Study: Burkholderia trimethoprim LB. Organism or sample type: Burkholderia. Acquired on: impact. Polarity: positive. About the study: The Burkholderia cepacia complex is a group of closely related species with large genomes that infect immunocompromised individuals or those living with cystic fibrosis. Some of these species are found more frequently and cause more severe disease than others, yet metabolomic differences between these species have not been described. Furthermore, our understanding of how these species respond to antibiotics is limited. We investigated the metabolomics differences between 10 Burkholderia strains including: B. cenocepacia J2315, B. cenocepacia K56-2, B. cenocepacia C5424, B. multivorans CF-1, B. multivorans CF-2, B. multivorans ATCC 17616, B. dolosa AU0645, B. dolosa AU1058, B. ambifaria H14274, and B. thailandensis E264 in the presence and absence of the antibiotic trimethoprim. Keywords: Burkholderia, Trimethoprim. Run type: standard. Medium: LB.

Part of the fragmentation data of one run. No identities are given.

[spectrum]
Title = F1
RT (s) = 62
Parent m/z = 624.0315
624.0323: 4
622.0297: 100
558.0222: 4
540.0060: 11
477.9895: 6
475.9943: 4
455.9883: 4
415.9728: 3
413.9763: 3
393.9711: 5
331.9553: 3

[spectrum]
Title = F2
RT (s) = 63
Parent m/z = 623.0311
623.0322: 100
558.0171: 26
541.0100: 12
540.0074: 94
477.9896: 41
475.9932: 33
457.9821: 10
455.9881: 29
415.9717: 22
413.9756: 30
393.9702: 46
353.9544: 12
351.9616: 24
331.9531: 16
309.9528: 9
291.9402: 11
290.9308: 12
289.9447: 21
287.9463: 11
269.9376: 12
168.0017: 9
125.9914: 9

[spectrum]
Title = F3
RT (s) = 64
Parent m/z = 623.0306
623.0312: 100
558.0179: 35
541.0091: 16
540.0072: 82
477.9882: 54
475.9940: 38
457.9829: 12
455.9878: 41
415.9736: 24
413.9768: 39
393.9702: 49
351.9594: 29
331.9525: 32
311.9477: 14
309.9503: 11
290.9270: 14
289.9435: 22
287.9480: 13
274.9336: 11
269.9358: 18
267.9417: 12
125.9911: 11

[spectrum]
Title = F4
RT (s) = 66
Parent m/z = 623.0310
623.0314: 100
558.0184: 42
541.0085: 15
540.0057: 97
477.9897: 56
475.9947: 40
455.9875: 31
415.9728: 22
413.9777: 34
393.9704: 53
353.9553: 13
351.9597: 22
333.9484: 14
331.9532: 35
329.9586: 16
292.9231: 9
291.9389: 12
290.9282: 17
289.9429: 23
287.9467: 16
269.9360: 18
125.9909: 18

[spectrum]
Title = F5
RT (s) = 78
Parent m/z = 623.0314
623.0305: 100
558.0176: 36
540.0069: 97
477.9903: 59
475.9944: 45
457.9848: 14
455.9878: 39
415.9733: 31
413.9766: 31
395.9659: 14
393.9704: 55
353.9537: 14
351.9608: 28
333.9488: 14
331.9541: 36
329.9572: 11
291.9383: 17
290.9278: 20
289.9420: 27
287.9456: 13
269.9366: 23
125.9916: 19

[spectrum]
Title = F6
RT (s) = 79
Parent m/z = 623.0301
623.0311: 100
558.0167: 35
541.0078: 13
540.0070: 99
477.9903: 51
475.9952: 41
455.9875: 39
415.9714: 23
413.9761: 32
393.9707: 62
373.9648: 13
353.9544: 13
351.9599: 22
333.9495: 15
331.9542: 39
329.9571: 10
291.9387: 13
290.9271: 18
289.9431: 24
287.9465: 11
269.9379: 12
125.9917: 17

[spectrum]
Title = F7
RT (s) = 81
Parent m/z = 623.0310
623.0313: 100
558.0165: 28
541.0143: 12
540.0065: 80
477.9902: 47
475.9955: 35
457.9846: 9
455.9880: 30
415.9737: 26
413.9766: 31
393.9708: 46
391.9739: 9
373.9657: 10
353.9544: 11
351.9603: 25
331.9540: 26
290.9273: 14
289.9448: 23
287.9481: 11
274.9338: 11
269.9371: 16
125.9916: 15

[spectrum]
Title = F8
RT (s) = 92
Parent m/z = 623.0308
623.0317: 99
558.0186: 40
541.0089: 13
540.0074: 100
477.9900: 53
475.9932: 37
457.9847: 10
455.9866: 32
415.9734: 27
413.9769: 34
393.9720: 48
352.9449: 11
351.9598: 27
331.9536: 38
329.9596: 11
311.9472: 13
309.9535: 11
291.9391: 19
290.9275: 14
289.9425: 26
269.9353: 16
125.9904: 10

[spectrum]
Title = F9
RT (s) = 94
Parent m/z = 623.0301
623.0320: 100
558.0172: 29
540.0062: 93
477.9903: 48
475.9932: 36
455.9872: 37
415.9731: 28
413.9777: 26
393.9701: 54
353.9555: 10
351.9601: 21
333.9482: 10
331.9544: 29
329.9577: 11
311.9464: 13
309.9512: 11
291.9383: 13
290.9283: 16
289.9441: 23
287.9463: 11
269.9368: 19
125.9916: 14

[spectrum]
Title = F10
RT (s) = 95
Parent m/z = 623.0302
623.0300: 100
558.0163: 39
540.0060: 80
477.9893: 52
475.9932: 39
457.9833: 12
455.9874: 31
415.9700: 19
413.9766: 26
395.9680: 12
393.9705: 55
351.9599: 23
331.9537: 28
329.9578: 13
311.9466: 10
290.9250: 11
289.9420: 22
287.9474: 14
269.9366: 13
125.9913: 19

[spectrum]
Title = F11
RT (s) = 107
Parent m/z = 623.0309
623.0310: 100
558.0178: 41
540.0054: 98
477.9892: 60
475.9955: 36
455.9882: 41
415.9725: 31
413.9771: 35
393.9701: 56
373.9656: 13
353.9553: 14
351.9607: 21
333.9499: 18
331.9541: 40
329.9579: 15
311.9464: 14
309.9516: 13
291.9392: 13
290.9273: 13
289.9421: 18
269.9361: 23
125.9919: 15

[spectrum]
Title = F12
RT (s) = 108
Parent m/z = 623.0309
623.0308: 100
558.0165: 33
540.0060: 83
477.9898: 48
475.9943: 43
457.9843: 13
455.9872: 39
415.9722: 29
413.9785: 28
393.9703: 52
373.9646: 12
353.9561: 13
351.9600: 21
333.9491: 15
331.9532: 34
291.9396: 14
290.9282: 16
289.9425: 23
274.9304: 11
269.9384: 15
267.9402: 12
125.9914: 19

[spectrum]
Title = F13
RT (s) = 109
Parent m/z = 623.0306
623.0311: 100
558.0188: 30
541.0093: 15
540.0067: 95
477.9887: 48
475.9957: 41
455.9879: 38
415.9729: 23
413.9771: 35
395.9673: 12
393.9710: 53
353.9552: 12
351.9595: 19
333.9487: 12
331.9535: 32
311.9471: 12
290.9258: 10
289.9425: 25
287.9480: 11
274.9320: 12
269.9368: 20
125.9912: 15

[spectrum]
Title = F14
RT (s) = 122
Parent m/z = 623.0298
623.0313: 100
558.0171: 34
540.0063: 94
477.9892: 47
475.9935: 34
457.9815: 13
455.9872: 33
415.9725: 24
413.9786: 28
393.9705: 44
353.9566: 12
352.9474: 11
351.9607: 22
331.9547: 31
329.9568: 11
291.9382: 11
290.9285: 14
289.9440: 19
287.9460: 12
269.9374: 15
186.9625: 10
125.9911: 15

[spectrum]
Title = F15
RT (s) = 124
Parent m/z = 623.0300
623.0308: 88
558.0182: 34
540.0068: 100
477.9897: 62
475.9939: 42
455.9887: 36
415.9728: 27
413.9777: 26
393.9701: 56
351.9599: 24
331.9535: 39
311.9482: 11
289.9429: 25
274.9330: 13
269.9383: 21
267.9416: 9
186.9639: 14
125.9913: 20

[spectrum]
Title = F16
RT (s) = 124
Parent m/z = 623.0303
623.0305: 100
558.0159: 30
541.0112: 14
540.0063: 87
477.9890: 46
475.9946: 35
457.9831: 14
455.9865: 33
415.9713: 26
413.9764: 34
393.9695: 51
373.9640: 13
353.9564: 11
351.9595: 22
331.9561: 31
311.9493: 10
291.9406: 13
289.9425: 19
269.9365: 18
125.9918: 21

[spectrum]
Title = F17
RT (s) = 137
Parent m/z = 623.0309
623.0308: 100
558.0164: 39
540.0067: 84
477.9903: 52
475.9938: 36
457.9838: 11
455.9892: 36
415.9732: 21
413.9768: 31
393.9704: 54
353.9553: 11
352.9437: 10
351.9600: 22
333.9485: 12
331.9546: 40
329.9585: 13
291.9398: 12
290.9273: 16
289.9442: 28
269.9373: 17
267.9415: 12
186.9633: 10

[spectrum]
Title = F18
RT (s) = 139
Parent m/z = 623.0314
623.0315: 100
558.0173: 41
540.0071: 89
477.9897: 55
475.9948: 42
455.9888: 35
415.9731: 20
413.9793: 32
395.9694: 12
393.9707: 51
373.9635: 14
353.9572: 14
351.9597: 25
331.9538: 36
329.9577: 12
311.9496: 12
291.9395: 12
290.9281: 16
289.9448: 20
269.9392: 22
267.9419: 15
125.9918: 16

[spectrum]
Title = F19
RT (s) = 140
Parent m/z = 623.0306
623.0303: 93
558.0182: 32
540.0064: 100
477.9904: 52
475.9938: 37
455.9876: 38
415.9734: 28
413.9767: 32
393.9706: 57
352.9456: 13
351.9592: 26
331.9533: 31
329.9583: 13
290.9280: 13
289.9429: 28
287.9478: 15
269.9368: 17
125.9909: 16

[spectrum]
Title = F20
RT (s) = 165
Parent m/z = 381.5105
360.0097: 53
186.9556: 68
158.0027: 100
141.9586: 45

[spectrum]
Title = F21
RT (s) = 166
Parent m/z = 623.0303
623.0322: 100
558.0156: 25
541.0106: 11
540.0062: 80
477.9897: 44
475.9942: 27
455.9887: 29
415.9731: 20
413.9770: 27
393.9701: 42
351.9607: 22
331.9544: 35
290.9260: 11
289.9423: 19
287.9479: 9
274.9335: 11
269.9364: 13
168.0016: 10
125.9914: 13

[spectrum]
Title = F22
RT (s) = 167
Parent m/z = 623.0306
623.0313: 100
558.0176: 38
540.0062: 98
477.9901: 61
475.9938: 42
455.9881: 34
415.9736: 28
413.9766: 42
393.9703: 57
373.9637: 14
351.9605: 28
333.9499: 15
331.9539: 39
311.9472: 13
291.9390: 14
289.9435: 23
287.9465: 13
269.9366: 16
267.9412: 14
186.9634: 13
125.9912: 16

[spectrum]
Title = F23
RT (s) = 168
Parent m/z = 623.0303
623.0319: 100
558.0186: 32
540.0069: 80
477.9897: 50
475.9945: 37
457.9835: 13
455.9881: 38
415.9747: 24
413.9775: 31
395.9655: 11
393.9713: 50
373.9635: 12
351.9572: 22
331.9542: 38
309.9514: 15
290.9276: 15
289.9427: 21
287.9472: 19
274.9319: 14
269.9389: 19
267.9432: 13
125.9901: 15

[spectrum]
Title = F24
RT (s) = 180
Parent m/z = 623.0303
623.0317: 100
558.0174: 21
540.0070: 84
477.9893: 39
475.9946: 26
455.9884: 26
415.9723: 24
413.9779: 19
393.9696: 31
351.9607: 20
331.9530: 23
289.9443: 20
125.9911: 13

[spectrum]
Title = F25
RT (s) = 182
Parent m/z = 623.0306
623.0336: 100
558.0157: 32
540.0070: 88
477.9916: 41
475.9921: 31
455.9872: 31
393.9709: 44
331.9560: 27

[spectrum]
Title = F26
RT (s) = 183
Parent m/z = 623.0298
623.0325: 100
558.0197: 31
540.0078: 92
477.9910: 45
475.9940: 29
455.9870: 26
413.9774: 30
393.9712: 47
351.9603: 21
331.9547: 35
291.9387: 22

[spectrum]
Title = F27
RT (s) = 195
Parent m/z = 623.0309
623.0316: 100
558.0186: 27
540.0067: 76
477.9902: 34
475.9939: 34
455.9886: 23
415.9730: 17
413.9779: 24
395.9711: 12
393.9690: 35
351.9594: 16
331.9543: 21
289.9435: 16
287.9473: 9
125.9907: 12

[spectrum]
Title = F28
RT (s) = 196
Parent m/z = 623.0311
623.0304: 100
558.0173: 34
540.0062: 96
477.9898: 47
475.9940: 39
455.9877: 30
415.9748: 29
413.9766: 29
393.9706: 46
373.9649: 14
351.9591: 23
331.9533: 31
290.9285: 17
289.9438: 21
269.9358: 23
267.9422: 15
125.9911: 23

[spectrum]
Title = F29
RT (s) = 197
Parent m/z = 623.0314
623.0326: 95
558.0156: 35
540.0062: 100
477.9896: 50
475.9940: 38
455.9878: 31
415.9718: 26
413.9756: 25
393.9706: 52
351.9590: 25
331.9529: 36
291.9383: 15
290.9277: 14
289.9417: 18
287.9470: 12
269.9378: 17
125.9915: 17

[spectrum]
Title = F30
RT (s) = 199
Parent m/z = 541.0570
273.0276: 5
272.0338: 13
271.0315: 100
156.0110: 66
116.0275: 4
108.0444: 10
92.0493: 5

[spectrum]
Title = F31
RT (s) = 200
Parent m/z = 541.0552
273.0287: 6
272.0349: 11
271.0314: 100
157.0140: 4
156.0110: 70
108.0442: 12
92.0491: 4

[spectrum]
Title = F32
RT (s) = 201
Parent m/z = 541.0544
273.0288: 5
272.0347: 11
271.0316: 100
157.0137: 6
156.0111: 86
116.0280: 4
108.0443: 15
92.0493: 8

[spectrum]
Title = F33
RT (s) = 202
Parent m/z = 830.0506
579.0034: 4
563.0377: 17
561.0284: 4
560.0250: 5
295.0096: 4
294.0158: 5
293.0142: 100
271.0327: 21
156.0120: 7

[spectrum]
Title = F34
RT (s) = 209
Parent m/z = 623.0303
623.0318: 100
558.0160: 33
540.0068: 94
477.9910: 56
475.9932: 33
455.9875: 34
415.9725: 24
413.9769: 26
393.9707: 46
353.9549: 16
351.9602: 23
331.9543: 28
329.9576: 13
290.9277: 14
289.9427: 21
287.9472: 15
269.9368: 14
267.9410: 11
186.9638: 13
125.9916: 11

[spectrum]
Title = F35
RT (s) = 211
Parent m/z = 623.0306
623.0318: 100
558.0160: 28
540.0071: 96
477.9898: 51
475.9944: 35
455.9872: 33
415.9728: 24
413.9759: 29
393.9712: 48
351.9592: 24
333.9500: 13
331.9534: 33
291.9388: 14
290.9282: 14
289.9428: 19
287.9478: 12
269.9358: 14
267.9413: 12
186.9635: 9
125.9911: 15

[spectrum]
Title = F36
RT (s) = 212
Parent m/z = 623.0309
623.0303: 100
558.0153: 32
540.0063: 91
477.9897: 52
475.9936: 45
457.9843: 15
455.9859: 36
415.9741: 27
413.9783: 34
393.9708: 51
391.9744: 13
353.9558: 15
351.9598: 22
333.9509: 14
331.9538: 49
311.9485: 13
291.9387: 25
289.9445: 25
269.9390: 23
186.9631: 13
125.9918: 17

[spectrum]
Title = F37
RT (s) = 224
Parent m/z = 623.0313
623.0319: 94
558.0167: 38
540.0059: 100
477.9908: 49
475.9937: 31
455.9875: 34
415.9725: 25
413.9769: 38
393.9706: 59
351.9615: 28
333.9476: 13
331.9539: 30
290.9275: 18
289.9443: 23
274.9330: 12
269.9365: 17
125.9913: 21

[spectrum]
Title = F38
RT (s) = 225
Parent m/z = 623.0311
623.0315: 100
558.0170: 32
540.0055: 95
477.9894: 55
475.9943: 40
457.9836: 15
455.9893: 35
415.9734: 32
413.9780: 36
393.9716: 55
353.9564: 15
351.9611: 25
331.9535: 38
290.9250: 17
289.9427: 20
125.9919: 15

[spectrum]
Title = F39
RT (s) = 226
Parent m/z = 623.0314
623.0309: 100
558.0174: 25
540.0062: 76
477.9890: 54
475.9936: 30
455.9864: 23
415.9722: 21
413.9776: 30
393.9711: 40
353.9572: 14
351.9584: 19
331.9525: 21
291.9393: 11
290.9278: 10
289.9430: 17
287.9495: 14
269.9378: 14
186.9630: 10
125.9911: 14

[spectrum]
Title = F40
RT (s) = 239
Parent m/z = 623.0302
623.0310: 100
558.0165: 26
540.0050: 85
477.9894: 47
475.9929: 38
455.9863: 27
415.9733: 24
413.9783: 30
393.9706: 46
351.9606: 22
333.9487: 14
331.9536: 34
289.9433: 19
269.9381: 13
125.9908: 12

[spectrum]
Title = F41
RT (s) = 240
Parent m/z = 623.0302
623.0309: 100
558.0179: 25
540.0061: 97
477.9892: 45
475.9941: 37
455.9882: 35
415.9715: 27
413.9774: 23
393.9713: 44
351.9604: 28
331.9543: 28
291.9403: 13
289.9456: 18
287.9477: 14
269.9380: 21
125.9908: 14

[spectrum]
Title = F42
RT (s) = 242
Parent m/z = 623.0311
623.0303: 100
558.0183: 33
540.0069: 96
477.9905: 59
475.9951: 46
455.9883: 37
415.9713: 26
413.9779: 34
393.9711: 44
373.9639: 16
353.9559: 13
351.9612: 24
331.9537: 34
290.9271: 15
289.9434: 24
287.9484: 14
269.9370: 18
125.9921: 20

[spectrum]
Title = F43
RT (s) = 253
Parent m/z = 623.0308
623.0317: 100
558.0151: 33
540.0069: 77
477.9875: 44
475.9942: 31
455.9880: 29
415.9714: 20
413.9757: 26
395.9651: 14
393.9709: 47
351.9617: 20
331.9545: 27
291.9399: 14
290.9263: 16
289.9444: 15
269.9371: 15
125.9913: 10

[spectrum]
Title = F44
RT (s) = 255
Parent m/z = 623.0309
623.0303: 100
558.0165: 31
540.0067: 84
477.9901: 45
475.9934: 33
455.9882: 27
415.9746: 22
413.9765: 30
395.9666: 11
393.9710: 55
353.9547: 13
351.9626: 22
333.9506: 13
331.9541: 33
309.9520: 13
291.9395: 13
290.9284: 14
289.9430: 21
287.9478: 12
269.9375: 14
267.9404: 11
125.9919: 14

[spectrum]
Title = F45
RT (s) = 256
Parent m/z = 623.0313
623.0303: 100
558.0177: 31
541.0082: 16
540.0059: 74
477.9895: 51
475.9938: 34
455.9863: 33
415.9721: 22
413.9779: 34
393.9715: 52
351.9618: 18
331.9538: 31
291.9386: 14
290.9275: 13
289.9434: 23
269.9377: 14
125.9904: 16

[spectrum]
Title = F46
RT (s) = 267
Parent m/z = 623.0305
623.0328: 100
558.0189: 30
540.0066: 87
477.9919: 43
475.9938: 38
455.9875: 31
415.9737: 20
413.9770: 32
393.9715: 47
353.9588: 14
351.9605: 22
333.9505: 14
331.9543: 36
290.9281: 20
289.9442: 24
269.9371: 16
186.9632: 11
125.9915: 15

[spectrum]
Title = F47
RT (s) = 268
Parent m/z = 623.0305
623.0319: 97
558.0176: 36
540.0067: 100
477.9908: 54
475.9952: 31
457.9840: 12
455.9870: 31
415.9740: 25
413.9771: 27
393.9708: 56
351.9616: 23
331.9539: 35
290.9278: 14
289.9428: 24
274.9312: 14
269.9369: 15
267.9413: 11
248.9792: 12
125.9912: 14

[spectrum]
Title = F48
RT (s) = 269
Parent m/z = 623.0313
623.0323: 100
558.0166: 38
540.0067: 100
477.9895: 59
475.9948: 45
455.9891: 39
415.9734: 30
413.9766: 37
393.9708: 53
353.9567: 17
351.9601: 21
331.9538: 31
291.9400: 15
290.9293: 16
289.9424: 21
269.9377: 15
125.9908: 19

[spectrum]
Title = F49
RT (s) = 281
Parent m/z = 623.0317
623.0316: 97
558.0176: 31
540.0074: 100
477.9890: 50
475.9944: 40
455.9875: 34
415.9718: 26
413.9780: 32
393.9706: 53
351.9594: 21
333.9501: 15
331.9531: 34
291.9390: 14
290.9265: 15
289.9430: 21
287.9464: 12
274.9305: 13
269.9364: 16
125.9910: 19

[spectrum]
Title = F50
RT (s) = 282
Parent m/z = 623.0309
623.0324: 100
558.0187: 36
541.0060: 12
540.0071: 83
477.9896: 61
475.9956: 41
455.9864: 38
415.9727: 31
413.9782: 29
393.9710: 55
351.9590: 20
333.9514: 13
331.9535: 32
290.9281: 13
289.9415: 19
274.9318: 12
269.9369: 18
125.9917: 13

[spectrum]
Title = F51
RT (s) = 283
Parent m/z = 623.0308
623.0314: 100
558.0125: 34
540.0059: 84
477.9895: 60
475.9935: 44
455.9877: 34
415.9723: 27
413.9786: 30
393.9708: 63
351.9597: 23
331.9533: 30
311.9462: 13
290.9274: 18
289.9431: 27
269.9375: 16
125.9918: 13

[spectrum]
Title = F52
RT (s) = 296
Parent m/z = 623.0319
623.0310: 100
558.0187: 36
540.0063: 94
477.9906: 60
475.9952: 40
455.9883: 32
415.9727: 27
413.9770: 38
393.9699: 50
351.9608: 34
331.9546: 36
290.9279: 13
289.9434: 27
269.9356: 19
125.9911: 16

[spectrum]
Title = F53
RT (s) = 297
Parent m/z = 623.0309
623.0320: 100
558.0179: 32
540.0070: 96
477.9909: 54
475.9933: 40
455.9858: 34
415.9722: 26
413.9769: 30
393.9691: 57
351.9608: 25
331.9534: 33
329.9570: 16
290.9268: 18
289.9435: 32
269.9364: 12
125.9913: 14

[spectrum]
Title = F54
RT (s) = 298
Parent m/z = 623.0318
623.0312: 97
558.0169: 33
540.0079: 100
477.9902: 58
475.9946: 40
455.9870: 22
415.9725: 25
413.9779: 28
393.9709: 51
351.9602: 38
331.9529: 38
291.9392: 17
290.9264: 19
289.9436: 23
269.9360: 19
125.9923: 14

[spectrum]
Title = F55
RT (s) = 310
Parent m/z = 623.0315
623.0303: 100
558.0168: 28
540.0075: 74
477.9891: 46
475.9933: 32
455.9876: 28
415.9742: 21
413.9758: 23
393.9720: 47
351.9590: 17
331.9537: 30
290.9268: 15
289.9431: 16
269.9357: 19
186.9639: 11
125.9912: 11

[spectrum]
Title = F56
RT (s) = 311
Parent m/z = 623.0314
623.0309: 100
558.0179: 37
540.0076: 90
477.9900: 50
475.9927: 41
455.9880: 38
415.9715: 20
413.9777: 30
393.9699: 51
351.9604: 23
331.9547: 39
290.9285: 19
289.9443: 17
274.9308: 18
269.9373: 18

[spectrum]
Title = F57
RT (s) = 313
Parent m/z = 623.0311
623.0316: 100
558.0172: 41
540.0062: 87
477.9898: 52
475.9939: 36
455.9866: 28
415.9735: 18
413.9795: 23
393.9705: 50
351.9605: 28
331.9546: 41
291.9381: 15
289.9431: 17
269.9379: 15
125.9912: 17

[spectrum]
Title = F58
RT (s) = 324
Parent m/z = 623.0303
623.0328: 88
558.0182: 32
540.0070: 100
477.9892: 52
475.9932: 37
455.9867: 29
415.9739: 23
413.9757: 27
393.9702: 38
351.9603: 18
331.9544: 31
290.9287: 14
289.9448: 22
287.9460: 13

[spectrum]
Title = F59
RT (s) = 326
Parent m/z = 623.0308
623.0311: 100
558.0172: 36
541.0104: 16
540.0061: 94
477.9908: 40
475.9939: 35
455.9876: 32
415.9746: 21
413.9786: 24
393.9707: 38
351.9614: 18
331.9543: 33
290.9274: 15
289.9431: 16
287.9484: 15
269.9368: 14
125.9916: 11

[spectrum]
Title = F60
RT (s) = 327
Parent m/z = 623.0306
623.0325: 100
558.0159: 39
540.0068: 97
477.9905: 55
475.9942: 42
455.9851: 26
415.9708: 22
413.9760: 28
393.9709: 52
351.9602: 23
331.9543: 30
289.9437: 23
269.9373: 16
125.9908: 20
